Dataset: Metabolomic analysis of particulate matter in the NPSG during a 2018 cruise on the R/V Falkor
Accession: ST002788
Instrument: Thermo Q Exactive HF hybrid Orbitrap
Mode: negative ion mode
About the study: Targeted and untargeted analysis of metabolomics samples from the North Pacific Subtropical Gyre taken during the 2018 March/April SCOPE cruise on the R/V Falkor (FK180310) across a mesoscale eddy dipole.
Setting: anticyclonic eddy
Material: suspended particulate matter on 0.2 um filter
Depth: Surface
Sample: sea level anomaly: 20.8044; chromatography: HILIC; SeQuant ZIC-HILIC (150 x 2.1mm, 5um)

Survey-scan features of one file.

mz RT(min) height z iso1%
131.035 2.31 3.4e5 - -
186.078 2.31 2.3e5 - -
74.990 2.31 1.6e5 - -
203.056 2.31 1.3e5 - -
61.009 2.33 2.3e5 - -
60.974 2.33 1.9e5 - -
215.129 2.33 1.1e5 - -
299.150 2.33 1.0e5 - -
209.045 2.36 2.4e5 - -
111.044 2.36 1.6e5 - -
405.213 2.36 1.1e5 - -
93.000 2.36 1.0e5 - -
287.150 2.36 9.8e4 - -
255.124 2.37 9.1e4 - -
227.351 2.39 2.2e5 - -
122.060 2.39 1.1e5 - -
101.060 2.40 4.9e5 - -
117.055 2.40 1.4e5 - -
185.118 2.40 1.2e5 - -
393.214 2.40 1.2e5 - -
114.935 2.43 5.4e5 - -
119.034 2.43 1.7e5 - -
359.171 2.43 1.1e5 - -
60.016 2.45 1.5e5 - -
245.139 2.45 1.4e5 - -
227.092 2.45 1.3e5 - -
349.187 2.45 1.1e5 - -
114.018 2.46 1.4e5 - -
331.000 2.46 1.0e5 - -
127.075 2.48 1.5e5 - -
215.165 2.49 1.3e5 - -
96.969 2.49 1.1e5 - -
93.008 2.49 8.5e4 - -
125.034 2.51 3.4e5 - -
71.013 2.51 1.4e5 - -
343.176 2.51 1.2e5 - -
74.024 2.51 1.1e5 - -
299.150 2.52 1.7e5 - -
111.019 2.52 1.1e5 - -
107.043 2.54 3.6e5 - -
122.035 2.54 2.3e5 - -
217.071 2.54 1.2e5 - -
198.078 2.54 1.2e5 - -
169.050 2.54 1.0e5 - -
213.113 2.54 1.0e5 - -
60.974 2.55 1.6e5 - -
231.123 2.55 1.1e5 - -
121.028 2.57 4.2e5 - -
116.933 2.58 3.3e5 - -
293.124 2.60 1.0e5 - -
60.869 2.63 6.6e5 - -
247.119 2.63 2.6e5 - -
60.016 2.63 1.3e5 - -
61.027 2.65 2.7e5 - -
243.160 2.66 1.1e5 - -
130.040 2.68 5.9e5 - -
157.051 2.68 4.0e5 - -
336.328 2.68 1.7e5 - -
189.112 2.68 1.2e5 - -
167.071 2.68 8.9e4 - -
65.997 2.69 6.8e5 - -
136.051 2.69 6.3e5 - -
68.013 2.69 6.2e5 - -
134.035 2.69 5.8e5 - -
131.035 2.69 5.7e5 - -
163.062 2.69 5.7e5 - -
123.055 2.69 5.6e5 - -
86.024 2.69 5.5e5 - -
107.043 2.69 5.3e5 - -
81.045 2.69 4.9e5 - -
125.035 2.69 4.4e5 - -
124.051 2.69 4.4e5 - -
171.067 2.69 4.2e5 - -
99.019 2.69 4.0e5 - -
111.055 2.69 3.9e5 - -
133.051 2.69 3.8e5 - -
122.035 2.69 3.7e5 - -
150.066 2.69 3.7e5 - -
95.024 2.69 3.5e5 - -
186.078 2.69 3.3e5 - -
114.019 2.69 2.9e5 - -
110.035 2.69 2.9e5 - -
138.066 2.69 2.9e5 - -
162.066 2.69 2.4e5 - -
96.056 2.69 2.4e5 - -
96.008 2.69 2.1e5 - -
111.019 2.69 1.8e5 - -
60.975 2.69 1.7e5 - -
205.108 2.69 1.1e5 - -
407.193 2.69 9.3e4 - -
247.082 2.71 1.2e5 - -
96.959 2.72 4.8e5 - -
61.003 2.72 3.3e5 - -
315.145 2.72 2.2e5 - -
255.124 2.72 1.3e5 - -
299.114 2.72 1.1e5 - -
133.040 2.72 1.1e5 - -
321.156 2.72 8.6e4 - -
115.003 2.74 1.4e5 - -
135.067 2.74 1.3e5 - -
